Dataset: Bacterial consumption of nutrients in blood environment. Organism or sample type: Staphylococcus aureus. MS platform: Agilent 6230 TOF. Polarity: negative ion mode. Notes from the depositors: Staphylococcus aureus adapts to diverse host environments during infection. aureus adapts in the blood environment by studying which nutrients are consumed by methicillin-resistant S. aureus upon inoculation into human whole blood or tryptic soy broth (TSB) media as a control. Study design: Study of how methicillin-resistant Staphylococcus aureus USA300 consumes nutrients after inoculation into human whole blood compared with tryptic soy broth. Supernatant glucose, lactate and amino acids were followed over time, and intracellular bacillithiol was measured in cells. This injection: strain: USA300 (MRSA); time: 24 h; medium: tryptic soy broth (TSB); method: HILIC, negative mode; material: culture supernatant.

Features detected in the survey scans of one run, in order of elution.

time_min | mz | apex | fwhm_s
4.94 | 548.279 | 1.6e4 | 15
4.94 | 587.276 | 1.5e4 | 13
4.94 | 397.166 | 1.3e4 | 6
4.94 | 588.329 | 1.3e4 | 7
4.94 | 573.303 | 1.2e4 | 6
4.94 | 816.412 | 1.1e4 | 4
4.94 | 683.349 | 1.1e4 | 10
4.94 | 510.239 | 1.0e4 | 13
4.94 | 549.248 | 9.2e3 | 9
4.94 | 655.359 | 8.6e3 | 11
4.94 | 605.296 | 8.0e3 | 5
4.95 | 410.176 | 3.5e4 | 10
4.95 | 287.124 | 3.4e4 | 12
4.95 | 622.305 | 3.1e4 | 5
4.95 | 529.252 | 2.4e4 | 8
4.95 | 604.286 | 2.3e4 | 6
4.95 | 461.084 | 2.3e4 | 6
4.95 | 751.364 | 1.8e4 | 17
4.95 | 547.278 | 1.7e4 | 9
4.95 | 661.289 | 1.7e4 | 5
4.95 | 623.316 | 1.6e4 | 10
4.95 | 315.152 | 1.5e4 | 8
4.95 | 436.209 | 1.2e4 | 15
4.95 | 765.345 | 1.2e4 | 14
4.95 | 557.259 | 1.2e4 | 7
4.95 | 537.228 | 1.1e4 | 8
4.95 | 783.403 | 1.1e4 | 11
4.95 | 768.431 | 1.1e4 | 6
4.95 | 411.249 | 9.0e3 | 6
4.95 | 632.330 | 8.4e3 | 8
4.97 | 275.072 | 3.1e4 | 13
4.97 | 166.063 | 2.8e4 | 6
4.97 | 416.164 | 2.5e4 | 14
4.97 | 538.357 | 2.4e4 | 8
4.97 | 610.293 | 2.1e4 | 15
4.97 | 754.331 | 1.6e4 | 6
4.97 | 337.162 | 1.3e4 | 6
4.97 | 703.207 | 1.2e4 | 4
4.97 | 257.072 | 8.1e3 | 4
4.99 | 621.196 | 4.2e4 | 9
4.99 | 574.168 | 3.7e4 | 8
4.99 | 359.106 | 3.2e4 | 21
4.99 | 532.287 | 2.9e4 | 15
4.99 | 479.237 | 2.8e4 | 10
4.99 | 130.086 | 2.7e4 | 10
4.99 | 306.113 | 1.9e4 | 5
4.99 | 451.126 | 1.8e4 | 5
4.99 | 670.163 | 1.6e4 | 7
4.99 | 176.090 | 1.5e4 | 8
4.99 | 268.122 | 1.4e4 | 4
4.99 | 499.223 | 1.3e4 | 8
4.99 | 396.036 | 1.3e4 | 4
4.99 | 93.043 | 9.4e3 | 4
5.00 | 311.047 | 4.4e4 | 13
5.00 | 230.011 | 4.3e4 | 8
5.00 | 375.158 | 4.2e4 | 14
5.00 | 465.237 | 4.2e4 | 7
5.00 | 365.170 | 3.6e4 | 5
5.00 | 427.187 | 3.4e4 | 16
5.00 | 270.144 | 3.4e4 | 7
5.00 | 313.090 | 3.2e4 | 8
5.00 | 390.176 | 3.2e4 | 11
5.00 | 308.109 | 3.2e4 | 8
5.00 | 592.126 | 2.9e4 | 4
5.00 | 437.227 | 2.6e4 | 4
5.00 | 380.095 | 2.5e4 | 19
5.00 | 507.241 | 2.5e4 | 6
5.00 | 539.141 | 2.4e4 | 13
5.00 | 705.372 | 2.3e4 | 13
5.00 | 317.091 | 2.3e4 | 23
5.00 | 511.236 | 2.2e4 | 19
5.00 | 541.142 | 2.2e4 | 11
5.00 | 348.072 | 2.2e4 | 13
5.00 | 370.147 | 2.0e4 | 9
5.00 | 386.145 | 1.7e4 | 5
5.00 | 315.095 | 1.6e4 | 4
5.00 | 416.214 | 1.6e4 | 14
5.00 | 228.142 | 1.6e4 | 13
5.00 | 534.277 | 1.5e4 | 20
5.00 | 550.355 | 1.5e4 | 8
5.00 | 342.125 | 1.5e4 | 5
5.00 | 274.104 | 1.4e4 | 7
5.00 | 628.296 | 1.4e4 | 8
5.00 | 707.366 | 1.3e4 | 14
5.00 | 732.390 | 1.2e4 | 20
5.00 | 258.021 | 1.1e4 | 5
5.00 | 244.029 | 1.1e4 | 4
5.00 | 533.275 | 1.1e4 | 9
5.00 | 503.237 | 9.2e3 | 7
5.02 | 279.100 | 4.1e4 | 10
5.02 | 384.147 | 3.8e4 | 6
5.02 | 310.098 | 3.3e4 | 13
5.02 | 467.216 | 3.0e4 | 9
5.02 | 441.193 | 2.7e4 | 34
5.02 | 225.081 | 2.5e4 | 9
5.02 | 395.183 | 2.2e4 | 7
5.02 | 439.287 | 1.5e4 | 7
5.02 | 729.275 | 1.4e4 | 6
5.02 | 591.315 | 1.4e4 | 22
5.02 | 595.378 | 1.4e4 | 9
5.02 | 624.285 | 1.3e4 | 12
5.02 | 579.299 | 1.3e4 | 8
5.02 | 476.227 | 1.3e4 | 9
5.02 | 692.383 | 1.2e4 | 6
5.02 | 398.154 | 1.2e4 | 7
5.02 | 612.284 | 1.2e4 | 9
5.02 | 273.121 | 1.1e4 | 5
5.02 | 580.280 | 8.9e3 | 8
5.04 | 457.257 | 3.5e4 | 5
5.04 | 487.242 | 3.4e4 | 17
5.04 | 245.046 | 3.3e4 | 6
5.04 | 444.198 | 3.0e4 | 12
5.04 | 440.193 | 2.5e4 | 13
5.04 | 284.089 | 2.4e4 | 7
5.04 | 202.071 | 2.4e4 | 7
5.04 | 538.261 | 2.3e4 | 14
5.04 | 496.310 | 1.7e4 | 21
5.04 | 176.055 | 1.4e4 | 9
5.04 | 468.227 | 1.4e4 | 4
5.04 | 480.212 | 1.2e4 | 5
5.04 | 536.262 | 1.2e4 | 11
5.05 | 439.197 | 4.5e4 | 6
5.05 | 260.038 | 4.1e4 | 6
5.05 | 497.218 | 4.1e4 | 12
5.05 | 790.295 | 3.4e4 | 7
5.05 | 433.222 | 3.3e4 | 5
5.05 | 253.095 | 3.1e4 | 9
5.05 | 558.301 | 3.1e4 | 16
5.05 | 590.319 | 3.1e4 | 21
5.05 | 194.048 | 2.6e4 | 6
5.05 | 524.229 | 2.2e4 | 5
5.05 | 594.272 | 2.2e4 | 7
5.05 | 246.024 | 2.0e4 | 10
5.05 | 623.338 | 1.9e4 | 4
5.05 | 267.101 | 1.9e4 | 5
5.05 | 705.226 | 1.8e4 | 4
5.05 | 500.279 | 1.7e4 | 6
5.05 | 689.356 | 1.7e4 | 12
5.05 | 182.022 | 1.6e4 | 4
5.05 | 88.040 | 1.6e4 | 12
5.05 | 409.094 | 1.4e4 | 4
5.05 | 232.112 | 1.4e4 | 8
5.05 | 631.342 | 1.3e4 | 17
5.05 | 559.292 | 1.3e4 | 6
5.05 | 371.158 | 1.3e4 | 5
5.05 | 381.158 | 1.2e4 | 5
5.05 | 494.231 | 1.1e4 | 17
5.05 | 606.278 | 1.1e4 | 4
5.05 | 804.409 | 9.6e3 | 6
5.05 | 102.055 | 8.5e3 | 7
5.07 | 530.279 | 3.5e4 | 4
5.07 | 423.198 | 3.4e4 | 4
5.07 | 417.210 | 2.8e4 | 4
5.07 | 172.020 | 2.5e4 | 4
5.07 | 676.372 | 2.4e4 | 5
5.07 | 574.274 | 2.4e4 | 5
5.07 | 449.224 | 2.3e4 | 5
5.07 | 629.349 | 1.9e4 | 4
5.07 | 592.287 | 1.7e4 | 7
5.07 | 564.277 | 1.6e4 | 17
5.07 | 377.184 | 1.4e4 | 4
5.07 | 790.419 | 1.4e4 | 4
5.07 | 788.400 | 1.4e4 | 8
5.07 | 450.217 | 1.0e4 | 4
5.07 | 621.302 | 9.6e3 | 7
5.09 | 516.266 | 3.7e4 | 5
5.09 | 448.225 | 3.2e4 | 8
5.09 | 682.377 | 2.8e4 | 4
5.09 | 409.186 | 2.7e4 | 4
5.09 | 492.249 | 2.5e4 | 9
5.09 | 663.312 | 2.3e4 | 6
5.09 | 658.337 | 2.3e4 | 8
5.09 | 661.366 | 1.2e4 | 4
5.09 | 778.394 | 1.1e4 | 4
5.09 | 1122.616 | 9.8e3 | 4
5.10 | 714.435 | 3.3e4 | 5
5.10 | 843.469 | 2.0e4 | 4
5.10 | 708.389 | 1.4e4 | 4
5.10 | 940.546 | 9.1e3 | 4
5.12 | 767.465 | 3.3e4 | 5
5.12 | 315.082 | 1.6e4 | 6
5.12 | 378.917 | 6.8e3 | 364
5.14 | 437.272 | 2.9e4 | 8
5.14 | 373.206 | 2.6e4 | 7
5.14 | 482.297 | 2.1e4 | 6
5.15 | 451.216 | 3.2e4 | 6
5.15 | 284.160 | 2.6e4 | 4
5.15 | 244.129 | 2.6e4 | 6
5.15 | 304.150 | 2.0e4 | 5
5.15 | 258.144 | 1.8e4 | 5
5.15 | 409.242 | 1.2e4 | 5
5.15 | 274.139 | 1.1e4 | 4
5.15 | 359.043 | 5.4e3 | 5
5.17 | 200.017 | 1.6e4 | 5
5.17 | 704.358 | 1.6e4 | 3
5.17 | 387.114 | 8.6e3 | 5
5.17 | 563.006 | 7.5e3 | 4
5.17 | 84.009 | 6.8e3 | 7
5.17 | 427.030 | 6.0e3 | 4
5.17 | 495.019 | 5.8e3 | 4
5.17 | 847.366 | 5.5e3 | 6
5.17 | 779.378 | 5.1e3 | 5
5.19 | 236.014 | 4.1e4 | 4
5.19 | 304.002 | 3.8e4 | 4
5.19 | 371.989 | 3.3e4 | 4
5.19 | 643.939 | 2.7e4 | 4
5.19 | 711.926 | 2.6e4 | 5
5.19 | 439.977 | 2.6e4 | 4
5.19 | 507.964 | 2.5e4 | 4
5.19 | 162.068 | 2.3e4 | 5
5.19 | 575.951 | 2.2e4 | 5
5.19 | 779.912 | 2.1e4 | 5
5.19 | 847.901 | 1.8e4 | 5
5.19 | 915.887 | 1.3e4 | 4
5.19 | 289.987 | 1.2e4 | 5
5.19 | 983.875 | 1.1e4 | 4
5.19 | 629.923 | 1.0e4 | 5
5.19 | 357.973 | 1.0e4 | 5
5.19 | 1051.861 | 1.0e4 | 4
5.19 | 425.961 | 9.2e3 | 5
5.19 | 132.922 | 9.0e3 | 7
5.19 | 493.948 | 8.2e3 | 5
5.19 | 221.999 | 7.9e3 | 5
5.19 | 765.899 | 7.6e3 | 4
5.19 | 697.912 | 7.4e3 | 6
5.19 | 833.885 | 5.7e3 | 4
5.20 | 888.368 | 8.6e3 | 4
5.20 | 684.404 | 8.3e3 | 8
5.20 | 1187.838 | 8.1e3 | 4
5.20 | 956.356 | 8.0e3 | 4
5.20 | 854.376 | 8.0e3 | 4
5.20 | 922.361 | 7.8e3 | 4
5.20 | 786.388 | 7.7e3 | 5
5.20 | 820.381 | 7.7e3 | 4
5.20 | 650.413 | 6.8e3 | 4
5.20 | 990.351 | 6.1e3 | 4
5.20 | 901.875 | 5.4e3 | 4
5.24 | 996.821 | 3.7e4 | 45
5.24 | 1132.796 | 2.8e4 | 6
5.24 | 690.878 | 2.6e4 | 48
5.24 | 622.891 | 2.2e4 | 49
5.24 | 894.840 | 2.0e4 | 26
5.24 | 1098.803 | 1.5e4 | 6
5.24 | 1166.791 | 1.4e4 | 4
5.24 | 725.875 | 1.3e4 | 65
5.24 | 1065.817 | 8.5e3 | 22
5.24 | 929.838 | 7.8e3 | 47
5.24 | 657.386 | 7.7e3 | 28
5.24 | 759.369 | 7.6e3 | 25
5.24 | 997.322 | 6.9e3 | 5
5.24 | 963.331 | 6.7e3 | 6
5.25 | 363.039 | 2.9e4 | 5
5.25 | 431.027 | 1.5e4 | 5
5.25 | 840.333 | 7.9e3 | 9
5.25 | 895.343 | 7.7e3 | 24
5.25 | 772.347 | 7.3e3 | 17
5.25 | 593.218 | 5.9e3 | 5
5.27 | 525.231 | 1.1e4 | 4
5.27 | 998.362 | 9.9e3 | 8
5.27 | 499.014 | 9.6e3 | 5
5.27 | 1100.343 | 8.9e3 | 8
5.27 | 1168.330 | 8.5e3 | 9
5.27 | 567.002 | 6.3e3 | 5
5.27 | 908.321 | 5.7e3 | 8
5.27 | 111.878 | 5.1e3 | 7
5.29 | 659.970 | 4.0e4 | 5
5.29 | 523.995 | 3.8e4 | 5
5.29 | 794.402 | 1.5e4 | 6
5.29 | 828.395 | 1.3e4 | 7
5.29 | 964.370 | 1.3e4 | 7
5.29 | 862.389 | 1.3e4 | 7
5.29 | 726.414 | 1.3e4 | 6
5.29 | 930.376 | 1.2e4 | 6
5.29 | 896.383 | 1.2e4 | 6
5.29 | 658.426 | 1.1e4 | 6
5.29 | 1066.349 | 1.1e4 | 8
5.29 | 527.080 | 8.8e3 | 4
5.29 | 935.004 | 7.1e3 | 4
5.29 | 829.939 | 6.6e3 | 5
5.29 | 1101.891 | 6.4e3 | 5
5.29 | 624.434 | 6.0e3 | 5
5.29 | 998.863 | 5.9e3 | 5
5.29 | 760.912 | 5.5e3 | 6
5.29 | 1032.862 | 5.2e3 | 7
5.30 | 116.071 | 4.2e4 | 5
5.30 | 727.957 | 4.1e4 | 5
5.30 | 795.945 | 3.1e4 | 5
5.30 | 162.075 | 2.5e4 | 5
5.30 | 863.931 | 2.4e4 | 5
5.30 | 931.920 | 2.1e4 | 5
5.30 | 255.131 | 2.0e4 | 5
5.30 | 999.906 | 1.9e4 | 5
5.30 | 1135.880 | 1.6e4 | 6
5.30 | 391.107 | 1.5e4 | 4
5.30 | 1067.896 | 1.5e4 | 5
5.30 | 760.408 | 1.4e4 | 6
5.30 | 692.421 | 1.3e4 | 6
5.30 | 323.119 | 1.2e4 | 5
5.30 | 459.094 | 1.2e4 | 5
5.30 | 663.055 | 1.1e4 | 4
5.30 | 1032.357 | 1.0e4 | 8
5.30 | 731.043 | 1.0e4 | 4
5.30 | 799.030 | 9.1e3 | 4
5.30 | 1134.337 | 8.8e3 | 8
5.30 | 1169.874 | 7.4e3 | 4
5.30 | 595.068 | 6.8e3 | 4
5.30 | 794.890 | 6.1e3 | 7
5.30 | 308.915 | 6.1e3 | 5
5.30 | 496.102 | 6.0e3 | 7
5.30 | 240.927 | 5.4e3 | 7
5.30 | 930.866 | 5.4e3 | 7
5.30 | 976.308 | 5.3e3 | 8
5.32 | 633.324 | 1.7e4 | 7
5.32 | 701.312 | 9.7e3 | 8
5.32 | 428.114 | 8.1e3 | 9
5.32 | 670.228 | 8.0e3 | 10
5.32 | 602.242 | 7.0e3 | 10
5.32 | 512.271 | 6.4e3 | 7
5.32 | 360.126 | 6.4e3 | 11
5.32 | 292.052 | 5.7e3 | 5
5.32 | 216.000 | 5.1e3 | 6
5.34 | 534.253 | 7.9e3 | 10
5.34 | 346.063 | 6.2e3 | 8
5.34 | 224.064 | 5.7e3 | 6
5.35 | 758.866 | 2.5e4 | 49
5.35 | 826.853 | 2.4e4 | 46
5.35 | 962.828 | 1.9e4 | 17
5.35 | 210.087 | 9.1e3 | 9
5.35 | 725.374 | 8.3e3 | 28
5.35 | 278.075 | 7.8e3 | 9
5.35 | 793.361 | 6.8e3 | 49
5.37 | 1064.808 | 3.2e4 | 18
5.37 | 1031.318 | 8.0e3 | 16
5.37 | 827.356 | 7.7e3 | 46
5.37 | 691.380 | 6.9e3 | 54
5.37 | 554.904 | 5.9e3 | 46
5.39 | 861.348 | 7.7e3 | 18
5.39 | 1167.291 | 6.0e3 | 21
5.39 | 1087.474 | 5.7e3 | 10
5.40 | 1030.816 | 1.8e4 | 15
5.40 | 1166.790 | 1.6e4 | 15
5.40 | 1099.303 | 6.6e3 | 19
5.40 | 1065.310 | 6.5e3 | 19
5.40 | 1025.804 | 5.5e3 | 9
5.42 | 617.153 | 1.9e4 | 14
5.42 | 929.335 | 7.4e3 | 16
5.42 | 623.394 | 6.0e3 | 51
5.42 | 1195.782 | 5.3e3 | 11
5.42 | 957.816 | 5.3e3 | 11
5.44 | 1133.297 | 6.6e3 | 17
5.44 | 753.130 | 5.1e3 | 11
5.45 | 685.142 | 7.4e3 | 14
5.45 | 1059.801 | 5.5e3 | 9
5.45 | 918.808 | 5.2e3 | 16
5.47 | 1021.693 | 6.5e3 | 9
5.49 | 312.118 | 1.3e4 | 10
5.50 | 753.855 | 5.6e3 | 13
5.50 | 991.817 | 5.6e3 | 16
5.50 | 1093.800 | 5.5e3 | 14
5.52 | 244.129 | 1.7e4 | 13
5.52 | 380.106 | 1.1e4 | 12
5.52 | 787.849 | 5.4e3 | 14
5.54 | 448.092 | 6.8e3 | 16
5.54 | 821.844 | 5.7e3 | 14
5.55 | 1127.332 | 7.9e3 | 14
5.57 | 1093.339 | 7.7e3 | 14
5.57 | 1161.325 | 6.7e3 | 14
5.57 | 957.843 | 5.9e3 | 8
5.57 | 146.080 | 5.4e3 | 9
5.57 | 1037.982 | 5.4e3 | 7
5.59 | 1025.351 | 8.7e3 | 14
5.59 | 1053.880 | 8.3e3 | 12
5.59 | 447.191 | 8.0e3 | 12
5.59 | 185.092 | 6.2e3 | 10
5.59 | 1025.831 | 5.8e3 | 10
5.59 | 923.850 | 5.6e3 | 9
5.59 | 889.857 | 5.4e3 | 9
5.60 | 306.018 | 2.1e4 | 11
5.60 | 238.930 | 1.4e4 | 18
5.60 | 441.993 | 1.3e4 | 11
5.60 | 645.955 | 1.1e4 | 12
5.60 | 889.377 | 9.8e3 | 12
5.60 | 855.382 | 9.7e3 | 13
5.60 | 787.394 | 9.6e3 | 12
5.60 | 957.363 | 9.5e3 | 14
5.60 | 1189.855 | 8.1e3 | 11
5.60 | 515.177 | 6.5e3 | 14
5.60 | 253.080 | 5.8e3 | 13
5.62 | 306.918 | 1.5e4 | 14
5.62 | 781.929 | 1.4e4 | 11
5.62 | 917.905 | 1.1e4 | 11
5.62 | 577.968 | 1.0e4 | 11
5.62 | 985.892 | 1.0e4 | 10
5.62 | 295.089 | 9.5e3 | 6
5.62 | 509.981 | 9.4e3 | 10
5.62 | 821.389 | 9.1e3 | 13
5.62 | 363.076 | 8.8e3 | 8
5.62 | 719.407 | 8.4e3 | 11
5.62 | 148.061 | 8.1e3 | 12
5.62 | 1059.345 | 8.0e3 | 15
